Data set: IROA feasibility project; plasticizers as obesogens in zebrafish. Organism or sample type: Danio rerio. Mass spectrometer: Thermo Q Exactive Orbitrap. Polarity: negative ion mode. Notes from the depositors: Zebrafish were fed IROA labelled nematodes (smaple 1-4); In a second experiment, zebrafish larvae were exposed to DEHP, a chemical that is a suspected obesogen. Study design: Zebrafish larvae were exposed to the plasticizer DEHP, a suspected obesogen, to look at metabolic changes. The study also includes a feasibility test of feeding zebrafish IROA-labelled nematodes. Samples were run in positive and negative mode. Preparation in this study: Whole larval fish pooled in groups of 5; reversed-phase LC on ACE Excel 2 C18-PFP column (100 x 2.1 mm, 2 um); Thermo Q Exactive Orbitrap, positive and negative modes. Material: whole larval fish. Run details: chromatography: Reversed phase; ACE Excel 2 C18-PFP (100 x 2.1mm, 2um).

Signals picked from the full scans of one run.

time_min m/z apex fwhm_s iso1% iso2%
0.93 755.205 6.5e4 6 33 -
0.93 711.222 7.9e4 3 30 -
0.94 89.075 1.5e5 4 - -
0.94 88.901 9.0e4 1 - -
0.94 263.939 2.0e4 4 - -
0.94 100.988 5.9e4 2 - -
0.94 178.977 4.1e4 25 - -
0.94 103.999 1.8e4 2 - -
0.95 170.941 4.0e4 59 - -
0.96 78.958 2.6e4 5 - -
0.96 374.912 2.4e4 5 - -
0.96 173.093 2.1e4 2 - -
0.96 98.949 5.0e4 2 - -
0.96 217.082 3.1e4 3 - -
0.96 219.893 2.6e4 1 - -
0.96 112.989 2.0e4 3 - -
0.96 89.010 1.4e5 7 - -
0.96 144.923 3.6e4 18 - -
0.97 238.877 2.3e4 5 - -
0.97 89.075 1.4e5 1 - -
0.97 248.960 4.1e4 26 - -
0.97 246.944 2.7e4 7 - -
0.97 665.215 7.2e4 3 27 -
0.98 88.902 9.4e4 1 - -
0.98 348.092 2.4e4 2 - -
0.99 370.098 8.2e4 3 - -
0.99 219.893 2.2e4 2 - -
1.00 135.971 1.2e5 2 - -
1.00 330.923 2.1e4 4 - -
1.00 160.842 2.6e4 5 - -
1.00 162.839 2.2e4 7 - -
1.01 226.928 1.9e4 8 - -
1.01 322.043 2.4e4 3 - -
1.01 160.918 2.2e4 3 - -
1.01 247.093 2.1e4 2 - -
1.02 426.022 2.4e4 3 - -
1.02 201.135 4.9e4 3 - -
1.03 100.988 6.5e4 5 - -
1.03 157.979 2.1e4 2 - -
1.04 308.914 2.2e4 2 - -
1.04 89.010 1.5e5 21 - -
1.04 310.931 2.5e4 3 - -
1.04 563.145 1.9e4 2 - -
1.05 88.899 1.2e5 2 - -
1.05 115.004 5.0e4 2 - -
1.05 244.991 2.4e4 2 - -
1.05 100.985 2.2e4 4 - -
1.06 146.046 4.3e4 2 - -
1.06 102.020 4.2e4 10 - -
1.06 302.899 2.6e4 2 - -
1.06 156.962 2.3e4 11 - -
1.07 304.914 3.9e4 19 - -
1.07 263.939 1.8e4 1 - -
1.07 89.074 1.1e5 1 - -
1.07 100.988 6.4e4 2 - -
1.08 286.067 4.3e4 2 - -
1.08 298.916 3.1e4 12 - -
1.08 219.893 2.3e4 7 - -
1.08 264.060 2.4e4 3 - -
1.09 315.034 4.4e4 2 - -
1.09 171.030 3.5e4 3 - -
1.09 301.037 2.1e4 2 - -
1.09 271.044 8.6e4 3 20 -
1.09 293.051 3.2e4 3 - -
1.09 333.013 2.5e4 2 - -
1.09 191.020 2.0e4 2 - -
1.11 88.965 1.5e5 10 - -
1.11 100.988 6.1e4 4 - -
1.11 116.071 5.6e4 2 - -
1.11 246.030 3.2e4 2 - -
1.12 238.877 2.7e4 7 - -
1.12 89.075 1.2e5 3 - -
1.12 156.962 2.7e4 3 - -
1.12 184.059 2.3e4 2 - -
1.13 89.077 3.1e4 2 - -
1.13 103.003 1.0e5 16 - -
1.13 173.056 3.8e4 2 - -
1.15 89.011 1.2e5 2 - -
1.15 827.265 4.0e4 3 37 -
1.15 917.265 2.3e4 2 - -
1.16 323.028 5.8e4 2 - -
1.16 94.980 1.1e5 3 - -
1.16 117.019 2.5e4 3 - -
1.17 88.900 1.2e5 1 - -
1.17 116.035 3.0e4 4 - -
1.17 162.839 2.6e4 4 - -
1.17 340.938 2.0e4 4 - -
1.18 160.025 2.2e4 2 - -
1.19 160.842 2.8e4 4 - -
1.20 306.961 3.8e4 3 - -
1.20 306.049 2.8e4 2 - -
1.20 148.980 2.5e4 3 - -
1.20 115.021 2.2e4 3 - -
1.20 308.930 2.1e4 1 - -
1.21 129.017 7.9e4 3 - -
1.21 146.983 7.6e4 3 - -
1.21 173.093 4.7e4 2 - -
1.21 263.008 4.5e4 2 - -
1.21 203.104 4.2e4 2 - -
1.21 224.999 4.0e4 4 - -
